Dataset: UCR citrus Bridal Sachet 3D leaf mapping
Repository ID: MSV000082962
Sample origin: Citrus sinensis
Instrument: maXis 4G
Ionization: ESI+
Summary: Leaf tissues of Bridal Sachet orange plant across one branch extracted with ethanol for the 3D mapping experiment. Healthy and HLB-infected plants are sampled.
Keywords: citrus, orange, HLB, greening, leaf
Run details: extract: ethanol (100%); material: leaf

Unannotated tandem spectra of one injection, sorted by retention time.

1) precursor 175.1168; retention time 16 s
strong (>30%): 175.1192
medium (5-30%): 102.9495 112.0964 116.0624 132.9606 151.0278 158.0910 159.0933 165.0335

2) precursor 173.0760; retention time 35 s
strong (>30%): 173.0780
medium (5-30%): 84.9582 143.9942 146.9513 149.9606 155.0971 164.9403 167.0261 171.0347

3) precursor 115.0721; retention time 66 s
strong (>30%): 97.0637 115.0718
medium (5-30%): 79.0526 92.9835 100.9392 108.9498 108.9731

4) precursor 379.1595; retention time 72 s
strong (>30%): 379.1605
medium (5-30%): 157.9740 163.0323 189.0408 217.1024 244.9931 271.0931 302.9337 304.9965 358.8860
weak (<5%): 252.9804

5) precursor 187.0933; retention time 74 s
strong (>30%): 187.0917
medium (5-30%): 97.0878 105.9291 121.9712 134.9579 135.9406 136.9475 141.9555 153.9458 159.9631 181.9451

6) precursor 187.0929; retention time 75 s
strong (>30%): 187.0931
medium (5-30%): 91.9470 94.9383 102.9637 123.9406 145.9284 146.9630 147.9641 153.9581 159.9653 163.9375 181.9536
weak (<5%): 180.9759

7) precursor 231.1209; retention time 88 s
strong (>30%): 231.1204
medium (5-30%): 150.9570 181.9422 213.8996 215.9610 216.9673

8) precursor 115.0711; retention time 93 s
strong (>30%): 97.0592 115.0712
medium (5-30%): 90.9461 93.0347 100.9406 105.0349 108.9546
weak (<5%): 98.0620

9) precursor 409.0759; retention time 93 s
strong (>30%): 199.0348 233.0245 409.0788
medium (5-30%): 102.9390 136.0511 138.9705 145.0301 162.8983 177.0553 187.0172 197.7679 198.8300 198.9969 271.0557 277.0389 365.8669 387.0010 391.0847

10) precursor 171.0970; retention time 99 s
strong (>30%): 171.0960
medium (5-30%): 84.9546 113.9355 148.9771

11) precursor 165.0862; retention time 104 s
strong (>30%): 165.0883
medium (5-30%): 84.9560 102.9729 112.0230 120.9784 147.0345 149.0821 153.9529

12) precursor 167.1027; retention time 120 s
strong (>30%): 167.1015
medium (5-30%): 84.9555 88.0419 89.0510 102.9673 162.0018
weak (<5%): 138.9898 143.9951 164.9835

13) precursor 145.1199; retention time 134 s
strong (>30%): 109.0973 127.1068
medium (5-30%): 81.0648 119.0508 145.1202
weak (<5%): 110.1006 121.9509 122.0138 142.9832

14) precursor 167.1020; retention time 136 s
strong (>30%): 167.1015
medium (5-30%): 84.9537 102.9643 125.9829 148.9787 149.0366
weak (<5%): 109.0648 120.9774 143.9896 162.0085

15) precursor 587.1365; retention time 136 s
strong (>30%): 587.1416
medium (5-30%): 100.9546 231.1003 255.0518 269.0190 286.0257 313.0731 328.9972 335.0671 369.0252 425.0683 437.0862 442.0530 455.0948 507.4449 565.1484 584.6535 585.1335

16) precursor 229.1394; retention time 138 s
strong (>30%): 229.1395
medium (5-30%): 113.9602 124.1114 124.9493 128.9484 130.9614 141.9474 155.9704 163.9366 181.9469 187.9275 204.9662
weak (<5%): 173.0190

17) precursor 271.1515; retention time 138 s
strong (>30%): 271.1510
medium (5-30%): 121.1003 176.9379 177.9481 201.0803 218.0033 235.1158 247.0876 249.1153

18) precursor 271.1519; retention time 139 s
strong (>30%): 271.1515
medium (5-30%): 174.0018 187.9428 188.9898 193.0345 234.9514 246.9740 247.0873
weak (<5%): 220.0816 231.2635 248.9083 255.2284

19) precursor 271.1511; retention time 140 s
strong (>30%): 271.1520
medium (5-30%): 109.0993 246.9784 250.9987 252.0330
weak (<5%): 177.1581 206.0292 247.0789 253.1852 254.9578 257.0775 262.9174 266.9121

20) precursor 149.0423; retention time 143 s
strong (>30%): 149.0437
medium (5-30%): 133.0129

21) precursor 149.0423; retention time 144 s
strong (>30%): 75.0215 132.9951 133.0139 138.9831 149.0408
medium (5-30%): 81.0284 121.0363 125.9552 147.0018

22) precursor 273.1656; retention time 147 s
strong (>30%): 273.1631
medium (5-30%): 119.0146 163.1476

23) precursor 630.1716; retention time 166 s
strong (>30%): 303.0867
medium (5-30%): 85.0242 129.0498 153.0156 177.0542 304.0899 359.0477 377.0582 431.1323 449.1434 450.1407 465.1365 476.1113 611.1828 630.1677
weak (<5%): 147.0622 331.0980 395.0724

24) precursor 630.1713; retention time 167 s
strong (>30%): 303.0867 476.1160
medium (5-30%): 85.0252 129.0518 147.0599 153.0156 177.0522 263.0569 304.0892 331.0911 377.0579 395.0692 431.1330 449.1457 465.1460 477.1205 483.1118 630.1768

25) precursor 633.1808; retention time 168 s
strong (>30%): 633.1848
medium (5-30%): 256.0295 301.0820 303.0850 331.1066 476.1118 532.2532 631.1730
weak (<5%): 85.0236 251.0201 325.0580 360.0431 377.0518 398.1208 449.1462 494.7896 535.0399 629.6740

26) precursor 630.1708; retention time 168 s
strong (>30%): 177.0524 303.0902
medium (5-30%): 85.0248 110.0700 129.0518 147.0658 179.0263 195.0269 304.0859 305.0945 315.0009 344.0352 411.0890 419.0727 437.4602 450.1484 454.9834 483.1106

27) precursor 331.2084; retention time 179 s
strong (>30%): 331.2119
medium (5-30%): 149.0422 167.1006 202.1113 218.0075 262.0721 268.0433 281.1467 286.1021 305.1445 308.9245 329.1945
weak (<5%): 149.9203 219.0076 231.2256 303.0321 329.1170

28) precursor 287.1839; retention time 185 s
strong (>30%): 287.1840
medium (5-30%): 84.9594 130.9992 140.0594 146.9955 153.0006 181.0128 243.0916 257.0780 263.8999

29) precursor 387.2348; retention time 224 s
strong (>30%): 387.2337
medium (5-30%): 158.0091 202.9300 228.9100 268.9378 304.8963 312.1215 320.9060 335.0256 340.9513 344.1363 362.9803 368.0444 372.9670
weak (<5%): 185.0885

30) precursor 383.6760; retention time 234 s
strong (>30%): 383.6777
medium (5-30%): 145.0924 193.0517 238.0432 288.0559 292.9993 297.9989 298.1319 305.6675 309.8669 320.9315 354.6773 355.9348 369.1906 374.6713 374.7447 375.1709 376.6640
